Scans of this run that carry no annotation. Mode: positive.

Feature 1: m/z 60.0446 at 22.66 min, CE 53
(60.0448 22);
(60.0561 100);
(60.0812 27)

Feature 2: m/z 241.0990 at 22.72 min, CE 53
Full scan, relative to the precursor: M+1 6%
(90.0416 18);
(97.0112 19);
(127.0128 100);
(128.0162 79);
(137.0079 16);
(166.0327 20);
(241.0995 29)

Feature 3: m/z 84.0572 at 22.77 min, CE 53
(56.0500 100);
(77.1052 21)

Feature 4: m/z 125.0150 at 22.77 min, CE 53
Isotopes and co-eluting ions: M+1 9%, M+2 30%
(89.0391 35);
(125.0158 100)

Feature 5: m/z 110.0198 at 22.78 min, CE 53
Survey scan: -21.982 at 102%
(87.3193 100);
(87.3868 98)

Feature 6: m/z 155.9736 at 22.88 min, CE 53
(51.2009 73);
(67.7378 80);
(101.2344 92);
(117.4338 100);
(124.7468 89);
(142.3224 98)

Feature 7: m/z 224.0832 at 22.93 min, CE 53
(55.9349 15);
(56.9427 100);
(72.9374 93);
(90.9480 25);
(113.9641 60);
(125.0157 21);
(131.9746 38);
(141.9591 9);
(154.9907 7);
(159.9696 24);
(182.9854 7)

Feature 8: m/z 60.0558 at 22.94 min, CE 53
(60.0448 24);
(60.0561 100);
(60.0812 28)

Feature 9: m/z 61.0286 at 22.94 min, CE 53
(50.5839 100)

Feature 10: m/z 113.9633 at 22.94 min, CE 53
(54.0787 77);
(55.0547 94);
(85.0971 100)

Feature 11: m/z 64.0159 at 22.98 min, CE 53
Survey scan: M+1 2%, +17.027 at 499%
(54.7458 89);
(55.7968 74);
(64.0186 100)

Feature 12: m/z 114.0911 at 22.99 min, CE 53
(110.8428 14);
(114.0917 100)

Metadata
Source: Rattus norvegicus
MS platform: Thermo Q Exactive Orbitrap
Preparation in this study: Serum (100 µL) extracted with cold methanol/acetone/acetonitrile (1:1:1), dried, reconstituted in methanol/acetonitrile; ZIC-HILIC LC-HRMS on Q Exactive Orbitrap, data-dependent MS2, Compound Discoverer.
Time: 3 weeks treatment
Treatment: vehicle (saline)
Health: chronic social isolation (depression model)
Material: serum
Run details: group: Chronic social isolation
Title: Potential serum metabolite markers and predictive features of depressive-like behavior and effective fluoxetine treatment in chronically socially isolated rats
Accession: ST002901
